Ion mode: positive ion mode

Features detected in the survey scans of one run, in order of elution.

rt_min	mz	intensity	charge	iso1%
7.69	437.196	4.2e3	-	-
7.69	376.318	3.5e3	-	-
7.69	325.212	1.4e4	1	20
7.69	447.248	1.3e4	1	19
7.69	834.598	1.3e4	-	-
7.69	723.494	1.1e4	-	-
7.69	876.557	1.0e4	-	-
7.69	546.485	8.6e3	1	40
7.69	835.663	7.6e3	-	-
7.69	755.539	7.5e3	-	-
7.69	766.568	6.8e3	-	-
7.69	824.553	6.0e3	-	-
7.69	802.519	5.6e3	1	37
7.69	341.160	5.4e3	-	-
7.69	707.376	5.3e3	-	-
7.69	855.562	5.2e3	-	-
7.69	459.284	5.2e3	-	-
7.69	794.578	4.9e3	-	-
7.69	725.830	4.9e3	-	-
7.69	393.199	4.7e3	-	-
7.69	769.580	4.6e3	-	-
7.69	877.575	4.4e3	-	-
7.69	481.266	4.4e3	-	-
7.69	779.546	4.2e3	-	-
7.69	189.164	4.1e3	-	-
7.69	793.546	3.8e3	-	-
7.69	163.149	3.5e3	-	-
7.70	752.535	1.0e4	1	32
7.70	741.531	7.0e3	1	67
7.70	577.520	5.6e3	-	-
7.70	605.550	8.9e3	1	38
7.73	716.553	5.8e3	-	-
7.74	485.359	1.8e4	1	29
7.74	744.594	3.7e3	1	50
7.74	415.236	4.1e3	1	28
7.76	672.526	7.8e3	1	35
7.77	229.139	6.2e3	-	-
7.77	894.553	4.0e3	1	61
7.78	628.501	1.0e4	1	33
7.79	510.355	5.8e3	1	20
7.79	383.278	4.3e3	-	-
7.79	833.582	4.0e3	-	-
7.79	282.222	7.8e3	-	-
7.80	584.474	1.1e4	1	33
7.80	574.388	4.3e3	-	-
7.81	666.483	4.6e3	-	-
7.81	589.426	4.0e3	1	47
7.81	710.437	1.5e4	1	32
7.81	552.401	7.0e3	1	30
7.81	686.442	3.6e3	-	-
7.82	688.456	7.0e3	1	30
7.82	217.107	6.3e3	-	-
7.82	882.494	5.3e3	1	67
7.82	437.195	4.6e3	-	-
7.82	166.103	4.3e3	-	-
7.82	331.262	4.2e3	-	-
7.82	460.271	3.5e3	-	-
7.82	279.092	2.3e4	-	-
7.82	540.449	1.5e4	1	30
7.82	441.251	4.8e3	-	-
7.83	357.300	1.6e4	1	23
7.83	265.253	1.2e4	1	22
7.83	379.283	1.2e4	1	21
7.83	545.402	5.6e3	-	-
7.83	536.371	4.5e3	-	-
7.83	512.502	2.4e4	1	30
7.83	438.505	3.8e3	-	-
7.84	578.416	4.7e3	-	-
7.84	496.421	1.0e4	1	24
7.84	501.375	8.2e3	1	30
7.85	363.183	1.2e4	1	24
7.85	100.510	5.7e3	-	-
7.85	100.956	6.6e3	-	-
7.85	91.008	3.7e3	-	-
7.86	452.396	4.3e3	-	-
7.86	744.567	4.0e3	-	-
7.86	69.994	4.0e3	-	-
7.86	236.070	4.0e3	-	-
7.86	435.367	3.5e3	-	-
7.87	457.349	9.6e3	1	28
7.87	229.139	6.3e3	-	-
7.87	852.535	1.3e4	1	32
7.87	355.067	6.5e3	1	33
7.87	391.341	4.2e3	-	-
7.88	559.131	2.0e4	1	46
7.88	867.542	2.0e4	-	-
7.88	98.961	1.8e4	-	-
7.88	539.350	1.3e4	-	-
7.88	371.099	8.2e3	1	40
7.88	167.986	4.7e3	-	-
7.88	91.504	1.7e4	-	-
7.88	369.297	3.6e3	-	-
7.89	166.102	4.7e3	-	-
7.90	229.142	6.9e3	-	-
7.90	460.274	3.5e3	-	-
7.91	814.556	1.7e4	1	31
7.91	893.557	5.7e3	-	-
7.91	666.474	5.5e3	1	42
7.91	833.599	4.3e3	-	-
7.91	236.073	4.2e3	-	-
7.91	865.512	3.7e3	-	-
7.91	621.439	1.2e4	-	-
7.91	516.387	4.3e3	-	-
7.92	742.534	4.4e3	-	-
7.92	165.989	1.1e4	-	-
7.92	217.104	7.2e3	-	-
7.92	236.070	4.5e3	-	-
7.92	471.332	4.0e3	-	-
7.93	189.113	3.7e3	-	-
7.93	744.563	3.6e3	-	-
7.94	99.513	1.3e4	-	-
7.94	565.363	8.1e3	1	31
7.94	428.335	7.7e3	1	25
7.94	140.995	1.4e4	-	-
7.94	361.234	1.3e4	-	-
7.94	328.320	4.1e3	-	-
7.94	878.554	3.7e3	-	-
7.95	799.542	6.2e3	1	22
7.95	868.542	9.6e3	-	-
7.95	229.139	7.6e3	-	-
7.95	472.363	6.7e3	-	-
7.96	143.959	9.5e3	-	-
7.96	145.954	4.4e3	-	-
7.96	284.910	3.9e3	-	-
7.96	560.416	3.7e3	-	-
7.98	247.167	4.2e3	-	-
7.98	516.344	2.2e4	1	25
7.98	184.985	1.8e4	1	8
7.98	142.988	6.1e3	-	-
7.98	445.331	4.1e3	-	-
7.98	678.470	3.7e3	1	43
7.99	538.334	8.4e3	-	-
7.99	111.020	6.1e3	-	-
7.99	700.453	4.0e3	-	-
7.99	229.142	6.9e3	-	-
7.99	667.560	4.5e3	1	49
8.00	445.336	4.2e3	-	-
8.01	389.198	9.1e3	1	20
8.01	280.097	9.1e3	-	-
8.01	310.312	7.9e3	-	-
8.01	746.594	8.7e3	-	-
8.01	377.242	6.8e3	-	-
8.01	723.502	5.8e3	-	-
8.02	760.868	1.8e4	-	-
8.02	184.072	1.6e4	-	-
8.02	333.278	1.6e4	1	22
8.02	734.567	1.5e4	-	-
8.02	520.376	8.8e3	1	29
8.02	742.532	4.0e3	-	-
8.02	496.374	7.2e3	-	-
8.02	518.358	3.7e3	1	32
8.03	422.301	5.3e3	1	24
8.03	750.537	4.3e3	-	-
8.03	834.523	1.6e4	1	34
8.04	858.581	7.2e3	-	-
8.05	167.991	3.6e3	-	-
8.06	166.105	5.3e3	-	-
8.06	560.410	4.9e3	-	-
8.06	466.533	3.7e3	-	-
8.06	851.540	1.1e4	-	-
8.06	489.361	8.6e3	1	17
8.06	147.931	7.1e3	-	-
8.07	540.534	1.9e4	1	33
8.07	735.585	3.5e3	-	-
8.08	433.270	9.7e3	1	24
8.08	833.581	4.8e3	-	-
8.09	473.264	2.2e4	1	21
8.09	730.558	3.4e3	-	-
8.09	495.246	8.9e3	1	21
8.09	713.446	4.6e3	1	40
8.10	669.416	1.0e4	-	-
8.10	437.194	3.5e3	-	-
8.10	199.188	7.9e3	-	-
8.10	766.569	4.4e3	-	-
8.10	550.423	4.2e3	-	-
8.10	794.579	3.5e3	-	-
8.11	686.539	3.8e3	1	38
8.11	461.298	3.8e3	1	35
8.12	196.312	4.5e3	-	-
8.12	445.331	4.1e3	-	-
8.13	339.288	6.8e3	-	-
8.14	642.514	4.2e3	-	-
8.14	701.558	2.1e4	1	54
8.14	796.516	9.8e3	1	36
8.14	494.317	9.3e3	-	-
8.14	301.075	6.7e3	1	20
8.14	824.548	6.5e3	-	-
8.14	848.541	4.4e3	1	29
8.14	742.548	3.8e3	-	-
8.14	305.157	3.7e3	-	-
8.15	778.535	2.3e4	1	36
8.15	753.583	2.2e4	-	-
8.15	832.578	2.2e4	1	31
8.15	754.537	2.2e4	1	37
8.15	798.540	2.0e4	-	-
8.15	625.391	1.8e4	1	33
8.15	768.570	1.8e4	1	31
8.15	265.253	1.6e4	1	19
8.15	854.553	1.4e4	-	-
8.15	413.267	1.2e4	-	-
